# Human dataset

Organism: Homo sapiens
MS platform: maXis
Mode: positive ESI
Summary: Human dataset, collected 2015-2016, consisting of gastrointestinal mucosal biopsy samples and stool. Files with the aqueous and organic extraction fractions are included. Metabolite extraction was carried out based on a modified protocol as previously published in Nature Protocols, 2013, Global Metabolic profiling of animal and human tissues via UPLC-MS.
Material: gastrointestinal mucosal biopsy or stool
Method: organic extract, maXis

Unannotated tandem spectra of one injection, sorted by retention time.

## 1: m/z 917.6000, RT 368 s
> 50 % | 339.2916, 480.3111, 438.2996
20–50 % | 462.2993, 340.2942, 481.3131
5–20 % | 266.2860, 439.3018, 284.2960, 419.2567, 420.2872, 308.2973, 463.3013, 216.0653
≤ 5 % | 155.0120, 265.2538, 267.2890, 482.3142, 341.2973, 364.2638

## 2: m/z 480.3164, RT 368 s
> 50 % | 339.2939
20–50 % | 340.2959, 308.2977
5–20 % | 155.0125
≤ 5 % | 265.2547, 309.3006, 98.9863, 341.2976, 135.1192, 173.0227, 216.0652, 121.1031, 109.1032, 247.2443

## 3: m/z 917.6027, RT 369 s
> 50 % | 339.2921, 480.3114, 438.3006
20–50 % | 462.3003
5–20 % | 340.2956, 481.3135, 266.2865, 439.3035, 284.2967, 420.2875, 308.2968, 419.2568, 216.0653
≤ 5 % | 155.0125, 463.3032, 482.3150, 198.0549, 341.2984, 267.2898, 265.2555, 364.2616, 421.2894

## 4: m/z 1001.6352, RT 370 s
> 50 % | 522.3459
20–50 % | 523.3486, 184.0715
5–20 % | 104.1068, 504.3354, 524.3508

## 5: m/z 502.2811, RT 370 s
> 50 % | 459.2387
20–50 % | 339.2826
5–20 % | 460.2417, 195.0004, 475.2029, 184.0730, 120.9659, 502.2793, 441.2307, 104.1067, 340.2864, 361.2680, 176.9899, 228.9740, 136.9306, 476.2108, 129.0510, 135.1137, 419.1766, 461.2491, 362.2670
≤ 5 % | 210.9655

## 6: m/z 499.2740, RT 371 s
> 50 % | 184.0714, 459.2390
20–50 % | 104.1064, 339.2851
5–20 % | 266.2828, 475.2063, 195.0000, 185.0750, 496.3246, 166.0650, 457.1939, 441.2239, 443.2423, 124.9984, 192.9555, 228.9743, 497.3302, 176.9911, 136.9303, 361.2622, 420.2096, 359.2391

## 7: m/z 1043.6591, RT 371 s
> 50 % | 522.3352
20–50 % | 523.3372, 184.0676
5–20 % | 104.1045, 1043.6573
≤ 5 % | 504.3229, 524.3388

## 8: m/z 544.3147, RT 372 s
> 50 % | 485.2437
20–50 % | 104.1044, 486.2459
5–20 % | 339.2749, 146.9771, 544.3135
≤ 5 % | 487.2487, 184.0673, 340.2775, 504.3216, 441.2200, 475.1918

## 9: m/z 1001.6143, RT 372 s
> 50 % | 522.3331
20–50 % | 523.3356, 184.0669
5–20 % | 104.1042, 480.3230, 504.3197, 524.3376
≤ 5 % | 481.3272

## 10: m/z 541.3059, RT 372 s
> 50 % | 485.2436
20–50 % | 104.1042, 339.2751
5–20 % | 146.9761, 504.3224, 184.0658, 486.2444
≤ 5 % | 475.1917, 240.0886, 441.2163, 162.9411, 504.2563, 541.3060, 340.2776, 339.2043, 505.3275, 511.7707, 485.3199, 180.9497, 124.9965, 476.1987

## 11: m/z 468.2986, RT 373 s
> 50 % | 327.2834
5–20 % | 296.2889, 328.2838, 155.0081, 216.0620, 95.0824, 198.0510
≤ 5 % | 329.2924, 234.0249, 109.1001, 290.1580, 137.1311, 159.1196, 98.9846, 407.2446, 297.2917, 175.0252, 271.2599, 297.3428, 187.9490, 111.1168, 167.0991

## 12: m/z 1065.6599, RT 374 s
> 50 % | 544.3250
20–50 % | 104.1069, 522.3422, 485.2528, 545.3315, 184.0702, 486.2585
5–20 % | 480.2979, 339.2774, 1065.6591, 146.9841, 1061.2555, 522.4199, 389.3036, 204.0895, 1036.6954, 441.3400, 105.1115, 201.0708, 269.2710, 810.5485, 682.1946

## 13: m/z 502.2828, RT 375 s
> 50 % | 459.2412
20–50 % | 339.2853, 460.2455
5–20 % | 441.2314, 475.2040, 379.2809, 195.0030, 361.2701, 119.0877, 365.3017, 363.2841, 341.2894, 457.1874, 340.2895, 502.2840, 442.2331, 461.2425, 476.2038, 157.0986, 192.9549, 120.9664, 136.9312

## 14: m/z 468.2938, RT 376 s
> 50 % | 327.2796
20–50 % | 328.2825
5–20 % | 296.2851, 155.0062
≤ 5 % | 329.2834, 253.2450, 173.0168, 98.9821, 297.2892, 216.0558, 407.2414

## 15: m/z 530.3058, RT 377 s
> 50 % | 389.2916
20–50 % | 390.2933, 473.2472, 104.1060
5–20 % | 146.9775, 105.0655, 391.2988, 474.2498, 327.2791, 133.0982, 159.1165, 240.0913, 184.0685, 107.0831, 339.1964, 103.0601, 91.0580, 157.0472, 247.2356, 342.2932, 146.1243, 249.1772

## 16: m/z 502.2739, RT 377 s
> 50 % | 459.2350, 361.2603
20–50 % | 133.0621, 441.2250, 365.2942, 195.0012, 339.2771, 363.2752, 502.2772, 184.0698, 460.2321, 379.2651, 107.0819, 133.0943, 161.1279, 269.2160
5–20 % | 251.1862, 455.1805, 212.9619, 203.1807, 327.2728, 161.1489

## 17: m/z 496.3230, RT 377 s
> 50 % | 184.0686
5–20 % | 104.1056, 496.3214, 124.9968, 478.3140, 327.2815, 163.0140
≤ 5 % | 258.1014, 135.1118, 475.1961, 457.1796, 313.2614, 105.1075, 493.2966, 185.0715, 346.1728, 132.0860, 134.8555, 214.9476, 305.1848, 210.9552, 235.1600

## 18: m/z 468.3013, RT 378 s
> 50 % | 327.2845
20–50 % | 328.2873
5–20 % | 296.2898, 155.0083
≤ 5 % | 297.2934, 253.2487, 173.0191, 109.1005, 98.9850, 329.2895, 216.0591

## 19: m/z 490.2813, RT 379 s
> 50 % | 447.2398, 327.2821
20–50 % | 448.2428, 195.0019
5–20 % | 328.2804, 490.2764, 224.9793, 463.1979, 120.9627, 429.2274, 367.2832, 475.2049, 308.9445, 446.2632, 470.1897, 487.1891, 461.2032, 192.9937, 172.9558, 364.9610, 178.1636, 208.9806

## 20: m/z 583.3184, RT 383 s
> 50 % | 155.0105
20–50 % | 341.3024
5–20 % | 184.0728, 342.3091, 98.9851, 267.2642, 156.0108
≤ 5 % | 268.2700, 317.0629, 421.2685, 95.0866, 429.3187, 565.3136, 157.0143, 137.1319, 243.0251, 225.0159, 422.2648, 223.0705, 109.1040, 151.1512, 299.0500

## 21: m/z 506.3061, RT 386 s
> 50 % | 365.2927
20–50 % | 366.2957, 334.2995, 184.0685
5–20 % | 104.1045, 121.0970, 291.2578, 124.9970, 147.1129, 173.0145, 155.0052, 149.1294, 367.2970, 335.3055, 163.1417, 216.0570, 347.2788, 119.0843
≤ 5 % | 198.0446, 95.0855, 98.9836, 123.1151

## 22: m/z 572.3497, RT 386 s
> 50 % | 184.0680
20–50 % | 572.3458
5–20 % | 104.1049, 554.3427, 258.1017
≤ 5 % | 99.0792, 124.9958, 555.3423, 186.0659, 185.0727, 530.2255, 477.2097, 248.0948, 109.1047, 199.1052, 291.1804, 81.0385, 98.0964, 320.0842, 211.0248, 213.0770, 355.2240

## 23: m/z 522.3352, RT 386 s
> 50 % | 184.0675
5–20 % | 104.1059, 522.3365, 341.2924, 185.0680, 124.9969
≤ 5 % | 447.1491, 285.2650, 258.1005, 339.2798, 194.9979, 98.9823, 340.2833, 355.1903, 445.2460, 504.3245, 281.0505, 391.2114, 105.1029, 159.0649, 506.3386, 146.9539

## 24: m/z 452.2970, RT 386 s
> 50 % | 280.2899
20–50 % | 298.2998, 281.2934
5–20 % | 378.2630, 434.2877, 452.2941, 155.0053, 299.3024
≤ 5 % | 142.0235, 98.9846, 282.2966, 313.2621, 154.9429, 314.2635

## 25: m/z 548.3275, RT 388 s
> 50 % | 184.0603
20–50 % | 548.3278
5–20 % | 104.1001, 124.9917, 185.0629
≤ 5 % | 530.3158, 258.0905, 531.3185, 365.2751, 166.0508

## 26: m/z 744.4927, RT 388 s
> 50 % | 603.4857, 605.5016, 604.4871, 184.0600
5–20 % | 606.4992, 341.2798, 267.2446, 339.2610, 137.1212, 263.2150, 111.1087, 306.2542, 95.0814, 121.0952, 155.0080, 135.1092, 109.0930, 308.2697, 452.2706, 453.2740, 502.2850, 663.9780

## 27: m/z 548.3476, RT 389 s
> 50 % | 184.0669
20–50 % | 104.1042
5–20 % | 548.3475, 185.0693, 530.3356, 124.9957
≤ 5 % | 258.1006, 365.2892

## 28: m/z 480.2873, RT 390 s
> 50 % | 339.2746
20–50 % | 337.2609, 338.2634
5–20 % | 163.0147, 341.2943, 198.0451, 193.1939, 340.2819, 285.2715, 291.1547, 151.1437, 205.1922, 308.2862, 478.2983, 173.1279, 98.9836, 184.0711, 107.0818, 310.3018, 347.0757, 95.0810, 109.0936

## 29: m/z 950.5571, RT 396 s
> 50 % | 341.3011
20–50 % | 421.2644, 526.3055, 342.3040
5–20 % | 508.2947, 354.2954, 155.0096, 527.3058, 106.0501, 260.0486, 422.2691
≤ 5 % | 173.0206, 509.2995, 343.3069, 267.2647, 355.2965, 423.2697

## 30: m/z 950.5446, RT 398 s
> 50 % | 341.2961
20–50 % | 421.2589, 526.2980, 184.0693, 342.3006
5–20 % | 155.0073, 354.2912, 524.3556, 508.2871, 106.0487, 260.0453, 422.2619, 527.3022, 267.2617
≤ 5 % | 355.2966, 525.3568, 173.0187, 509.2913, 522.3361, 186.0776, 948.5693, 526.3586

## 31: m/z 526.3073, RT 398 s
> 50 % | 341.3009, 184.0724
20–50 % | 342.3039, 155.0095
5–20 % | 354.2959, 173.0198, 98.9843, 185.0749
≤ 5 % | 124.9992, 267.2649, 355.3003, 421.2634, 106.0506, 343.3057, 308.2901, 285.2746

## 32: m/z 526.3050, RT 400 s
> 50 % | 184.0713, 341.2996
5–20 % | 342.3020, 155.0084, 354.2941, 124.9987, 185.0745, 173.0189
≤ 5 % | 98.9846, 355.2992, 421.2615, 109.1009, 267.2657, 308.2877, 343.3048

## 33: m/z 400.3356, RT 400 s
> 50 % | 400.3353
20–50 % | 144.1009
5–20 % | 341.2646, 239.2307, 331.2126, 342.2653, 115.9642, 257.2426, 321.2041, 339.2087, 157.1269, 314.8312, 373.9500, 342.7251, 214.9540, 210.9697, 247.9314, 99.9397, 120.0873, 166.0556, 199.0025, 182.9771

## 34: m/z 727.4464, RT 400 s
> 50 % | 727.4467
≤ 5 % | 337.2699, 392.2740, 184.0749, 119.0835, 419.1708, 447.2400, 297.2481, 538.5313, 265.2557, 148.0334, 263.2330, 350.7159, 724.4897, 447.7162, 287.1031, 247.0518, 370.9792, 240.2447, 297.9133, 530.9105, 483.7254

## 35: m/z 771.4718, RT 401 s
> 50 % | 771.4714
20–50 % | 184.0708
5–20 % | 631.5469, 629.5391, 341.2986
≤ 5 % | 375.2410, 630.5318, 628.5244, 267.2582, 185.0778, 332.2860, 632.5495, 725.4876, 291.2268, 297.1693, 419.1753, 104.1048, 581.8962, 146.9813, 175.1419, 69.0428, 122.1023

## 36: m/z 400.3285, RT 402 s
> 50 % | 400.3284
20–50 % | 341.2571
5–20 % | 144.0981, 321.2007, 239.2285, 257.2363, 342.2611, 339.2102, 136.9276
≤ 5 % | 108.0920, 117.9550, 162.1113, 331.2046, 275.9625, 180.9513, 189.1611, 97.0982, 154.9397, 249.1985, 258.2454, 340.9587, 240.2381

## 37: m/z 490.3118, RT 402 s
> 50 % | 318.3055
20–50 % | 336.3126, 319.3062
5–20 % | 472.3006, 490.3080, 155.0055, 416.2758, 235.1595, 121.0984, 105.0673, 109.0966, 318.3518, 110.0957, 337.3161, 123.1127, 184.0668, 338.3242, 220.2099, 473.2940, 275.2638, 477.2130, 163.1443

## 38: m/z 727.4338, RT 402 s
> 50 % | 727.4337
≤ 5 % | 357.1398, 184.0687, 339.2841, 341.2936, 271.1429, 464.3256, 327.1754, 392.2761, 310.2994, 337.2635, 671.3214, 313.2033, 242.0493, 705.4048, 135.0930, 612.2740, 167.0686, 267.8830, 420.1716, 460.2826, 165.1651

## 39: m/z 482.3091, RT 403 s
> 50 % | 341.2935
20–50 % | 342.2960
5–20 % | 310.2991, 155.0055
≤ 5 % | 311.3019, 343.2972, 173.0152, 216.0564

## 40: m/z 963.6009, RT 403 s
> 50 % | 482.3062, 341.2929
20–50 % | 483.3087, 464.2956
5–20 % | 342.2956, 421.2547, 465.2978
≤ 5 % | 310.2989, 484.3105, 216.0557, 343.2970

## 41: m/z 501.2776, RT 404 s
> 50 % | 461.2448
20–50 % | 341.2925, 477.2107, 308.9337
5–20 % | 443.2365, 364.9552, 290.9230, 462.2496, 136.9263, 381.2807, 192.9492, 478.2124, 194.9973, 495.2199, 120.9644, 228.9681, 326.9440, 342.2938, 210.9617, 496.2224, 459.1983, 154.9380

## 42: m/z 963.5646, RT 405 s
> 50 % | 341.2803, 482.2879
20–50 % | 464.2773, 483.2902, 342.2823
5–20 % | 421.2378, 465.2799, 310.2864, 216.0471
≤ 5 % | 484.2913, 343.2834, 422.2411, 154.9996, 198.0376

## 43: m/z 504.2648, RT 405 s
> 50 % | 461.2263
20–50 % | 341.2781, 443.2162
5–20 % | 462.2301, 194.9890, 477.1898, 504.2661, 342.2812, 308.9220, 444.2203, 120.9574
≤ 5 % | 463.2331, 136.9217, 192.9436, 381.2687, 459.1797, 495.1967, 228.9617, 364.9432, 176.9806, 145.9872, 290.9115

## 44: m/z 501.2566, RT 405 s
> 50 % | 461.2262, 341.2781
20–50 % | 477.1904
5–20 % | 308.9207, 194.9885, 120.9579, 443.2160, 495.2000, 290.9124, 462.2301, 459.1810, 136.9217, 192.9429, 364.9431, 210.9535, 478.1919, 228.9586, 381.2643, 361.2437, 346.9331, 421.1720, 154.9297

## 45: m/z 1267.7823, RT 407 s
> 50 % | 184.0555, 786.5175
5–20 % | 787.5195, 185.0567, 788.5259, 482.2737
≤ 5 % | 341.2738, 524.3155, 789.5279

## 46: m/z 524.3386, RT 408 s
> 50 % | 184.0641
20–50 % | 104.1021, 524.3366
5–20 % | 124.9928, 185.0652, 506.3251, 341.2826, 258.0936
≤ 5 % | 166.0528, 507.3279

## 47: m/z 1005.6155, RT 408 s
> 50 % | 524.3350
20–50 % | 525.3378
5–20 % | 184.0621, 104.1014
≤ 5 % | 526.3399, 506.3253

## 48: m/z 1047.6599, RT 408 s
> 50 % | 524.3362
20–50 % | 525.3380, 184.0621
5–20 % | 1047.6595, 104.1015
≤ 5 % | 526.3403, 506.3247

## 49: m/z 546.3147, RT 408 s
> 50 % | 487.2455
20–50 % | 104.1013, 488.2480, 146.9728
5–20 % | 341.2809, 546.3146, 342.2835
≤ 5 % | 489.2513, 291.2113, 443.2216, 184.0618, 247.1896, 506.3228

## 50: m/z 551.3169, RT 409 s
> 50 % | 551.3165
5–20 % | 367.2956, 184.0618, 506.3233
≤ 5 % | 489.2502, 524.3320, 104.1004, 368.2989, 155.0018, 281.9896, 173.0100, 524.2290, 490.2525, 380.2869, 465.2132, 343.2890, 98.9787, 293.2649, 283.9951, 200.0884, 507.3347, 240.0847

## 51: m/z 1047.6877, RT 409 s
> 50 % | 524.3502
20–50 % | 525.3517, 184.0672
5–20 % | 104.1042, 1047.6858, 506.3380, 526.3526

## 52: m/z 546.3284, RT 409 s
> 50 % | 487.2576
20–50 % | 104.1038, 488.2608
5–20 % | 146.9767, 341.2898, 546.3268
≤ 5 % | 489.2619, 342.2936, 105.1059, 443.2343, 291.2206, 506.3366, 247.1935

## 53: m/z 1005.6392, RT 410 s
> 50 % | 524.3470
20–50 % | 525.3498, 184.0663
5–20 % | 104.1038, 526.3535
≤ 5 % | 506.3363, 507.3437

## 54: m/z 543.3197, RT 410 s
> 50 % | 487.2573
20–50 % | 104.1041, 341.2903
5–20 % | 146.9761, 488.2604, 506.3365, 247.1952
≤ 5 % | 184.0663, 240.0924, 443.2353, 507.3386, 342.2914, 105.1053, 506.2659, 162.9402, 180.9530, 133.0817, 543.3181, 254.9810, 291.2185, 121.0608

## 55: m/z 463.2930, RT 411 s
> 50 % | 463.2936
5–20 % | 294.3091, 377.1852
≤ 5 % | 337.1536, 186.0831, 156.0733, 127.0350, 199.0913, 312.3190, 392.2859, 155.0665, 142.0565, 215.0831, 111.0421, 171.0604, 338.1615, 448.3014, 392.2048, 378.1919, 216.0899, 447.2773, 295.3127

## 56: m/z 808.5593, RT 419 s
> 50 % | 184.0701
20–50 % | 146.9790, 808.5588, 625.4993, 749.4877
5–20 % | 750.4907, 603.5185, 626.5018, 604.5215, 185.0742, 264.2633, 124.9963
≤ 5 % | 168.0619, 627.5123, 506.3515, 341.2914, 265.2623, 147.9825, 751.4899, 204.0799, 465.2265, 469.2552

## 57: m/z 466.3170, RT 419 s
> 50 % | 294.3086
20–50 % | 312.3172, 295.3117, 463.2874
5–20 % | 466.3165, 464.2939, 448.3079, 313.3185, 169.0225, 155.0081, 392.2821, 339.2808
≤ 5 % | 449.3122, 296.3135, 312.2486, 393.2874, 184.0669, 311.3080, 198.0493, 337.1546

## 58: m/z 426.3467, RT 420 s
> 50 % | 426.3456
5–20 % | 144.0997, 367.2737, 135.1165, 241.1378, 149.1313, 265.2427, 113.0000, 339.2048, 297.1992, 242.1473, 343.1866, 169.0233, 184.0660, 163.0134, 284.1973, 313.2670, 133.0596, 145.0992, 256.1709, 368.2758, 266.1769

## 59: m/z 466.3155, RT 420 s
> 50 % | 294.3075
20–50 % | 312.3170, 295.3109
5–20 % | 466.3149, 392.2813, 155.0065, 313.3196, 448.3046
≤ 5 % | 296.3117, 449.3086, 393.2837

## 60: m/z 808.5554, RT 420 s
> 50 % | 184.0691, 146.9787
20–50 % | 808.5547, 625.4935, 749.4844
5–20 % | 603.5140, 626.4965, 750.4870, 185.0707, 604.5168, 751.4897, 627.5087
≤ 5 % | 264.2628, 207.9937, 147.9796, 186.0732, 138.0536, 502.3143, 504.3218, 445.2615, 628.5073, 123.1130
